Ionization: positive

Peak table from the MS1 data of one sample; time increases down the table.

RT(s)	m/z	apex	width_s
89	878.568	2.3e5	17
89	637.304	2.2e5	20
89	843.664	1.9e5	42
89	78.503	1.8e5	6
89	927.425	1.6e5	8
89	628.193	1.5e5	24
89	92.844	1.5e5	8
89	892.677	1.4e5	38
89	167.034	1.4e5	27
89	844.652	1.4e5	35
89	384.916	1.2e5	11
91	882.600	5.1e5	15
91	680.479	5.0e5	13
91	87.734	4.9e5	10
91	716.522	4.3e5	20
91	92.508	3.8e5	17
91	778.573	3.5e5	32
91	294.861	3.5e5	13
91	88.512	3.2e5	26
91	748.524	3.1e5	17
91	90.290	3.0e5	20
91	190.050	3.0e5	13
91	92.732	2.9e5	20
91	88.288	2.8e5	10
91	89.618	2.7e5	7
91	828.552	2.5e5	18
91	731.574	2.2e5	17
91	729.590	2.2e5	26
91	92.956	2.1e5	12
91	92.284	2.1e5	6
91	82.951	2.0e5	35
91	695.357	2.0e5	13
91	691.312	2.0e5	7
91	728.555	2.0e5	9
91	85.394	2.0e5	10
91	722.509	1.9e5	24
91	702.212	1.9e5	10
91	263.684	1.8e5	7
91	876.558	1.8e5	9
91	83.066	1.7e5	10
91	89.729	1.6e5	15
91	82.731	1.6e5	27
91	826.593	1.6e5	20
91	81.617	1.5e5	20
91	850.628	1.5e5	7
91	818.568	1.4e5	24
91	90.514	1.4e5	33
91	868.676	1.4e5	50
91	827.598	1.4e5	13
91	84.060	1.4e5	21
91	223.063	1.4e5	7
91	738.506	1.3e5	12
91	190.144	1.2e5	36
91	386.277	1.1e5	12
91	82.727	1.1e5	38
91	764.558	1.1e5	20
91	95.175	1.1e5	20
91	83.062	1.1e5	12
91	94.951	1.0e5	7
91	86.065	1.0e5	17
91	85.170	8.6e4	12
92	818.604	5.3e5	20
92	125.000	4.8e5	21
92	824.649	4.8e5	18
92	742.573	4.7e5	30
92	700.571	4.6e5	33
92	84.731	4.0e5	10
92	82.955	4.0e5	24
92	778.536	3.8e5	17
92	79.840	3.8e5	24
92	87.063	3.8e5	20
92	742.536	3.7e5	29
92	865.648	3.4e5	15
92	777.583	3.3e5	18
92	279.159	3.3e5	39
92	85.398	3.2e5	18
92	526.361	3.1e5	9
92	81.170	2.6e5	15
92	538.520	2.4e5	30
92	888.645	2.0e5	18
92	554.176	2.0e5	13
92	738.542	1.9e5	21
92	90.401	1.9e5	18
92	818.638	1.9e5	18
92	846.598	1.9e5	17
92	92.620	1.8e5	17
92	890.661	1.8e5	17
92	406.785	1.7e5	14
92	85.842	1.6e5	24
92	848.613	1.6e5	17
92	85.845	1.5e5	9
92	824.578	1.4e5	21
92	263.935	1.4e5	7
92	825.584	1.4e5	7
92	81.618	1.4e5	26
92	178.159	1.4e5	29
92	690.506	1.4e5	45
92	71.085	1.3e5	18
92	86.950	1.3e5	13
92	86.727	1.3e5	27
92	629.194	1.2e5	10
92	78.614	1.1e5	11
92	93.068	1.1e5	32
92	758.221	1.1e5	10
92	88.064	1.0e5	10
92	90.625	9.8e4	14
92	86.070	9.7e4	41
92	79.616	8.5e4	12
92	92.396	7.9e4	10
94	824.615	4.9e5	12
94	78.174	4.5e5	7
94	728.521	3.5e5	17
94	399.250	3.1e5	39
94	740.556	2.3e5	23
94	731.605	2.1e5	48
94	741.525	2.1e5	35
94	434.780	1.6e5	15
94	785.648	1.5e5	12
94	78.279	1.4e5	18
94	821.588	1.0e5	45
94	93.180	9.6e4	20
95	87.397	4.5e5	12
95	466.175	1.8e5	35
95	312.325	1.4e5	20
95	798.561	1.1e5	29
95	371.100	1.1e5	17
97	690.542	5.4e5	32
97	300.198	5.1e5	20
97	805.555	4.6e5	18
97	863.630	4.2e5	30
97	708.543	4.2e5	36
97	751.542	4.0e5	35
97	385.774	3.5e5	17
97	842.661	3.2e5	53
97	764.597	3.1e5	15
97	81.392	3.0e5	13
97	764.521	3.0e5	15
97	84.618	2.6e5	13
97	87.509	2.2e5	15
97	369.351	2.1e5	21
97	442.129	2.0e5	12
97	84.283	2.0e5	17
97	477.084	2.0e5	11
97	732.486	1.9e5	29
97	89.840	1.7e5	36
97	692.522	1.6e5	21
97	829.556	1.3e5	15
97	367.335	1.2e5	11
97	650.439	9.8e4	33
97	434.334	7.6e4	11
98	78.174	5.0e5	8
98	89.953	4.2e5	11
98	380.330	3.8e5	26
98	87.734	3.7e5	9
98	84.731	3.2e5	17
98	820.582	2.9e5	24
98	184.069	2.5e5	36
98	88.288	2.1e5	18
98	78.285	1.8e5	15
98	83.067	1.7e5	24
98	714.542	1.6e5	27
98	460.203	1.5e5	33
98	802.665	1.2e5	45
98	256.208	1.2e5	9
98	207.124	9.8e4	9
98	114.091	9.4e4	17
98	77.950	8.9e4	9
100	485.358	4.3e5	30
100	362.758	3.8e5	15
100	679.509	2.6e5	23
100	265.195	2.3e5	15
100	242.175	2.2e5	29
100	530.288	1.4e5	32
100	392.254	1.4e5	20
100	727.544	1.1e5	23
100	224.128	1.0e5	12
101	546.355	1.4e5	30
101	826.666	1.4e5	51
101	208.154	9.4e4	36
101	71.085	8.7e4	23
101	149.060	8.1e4	26
103	676.546	2.2e5	30
103	482.324	1.5e5	24
103	801.652	1.3e5	45
103	239.128	1.2e5	42
103	192.138	1.2e5	39
103	520.509	1.2e5	30
103	799.566	1.2e5	15
103	803.633	8.7e4	36
104	689.557	2.5e5	35
104	101.060	1.8e5	21
104	463.364	1.7e5	38
104	387.192	1.6e5	17
104	385.378	1.5e5	27
104	510.355	1.2e5	15
104	123.092	8.5e4	14
104	256.263	7.1e4	9
106	251.185	4.2e5	38
106	90.177	2.9e5	18
106	278.185	1.3e5	17
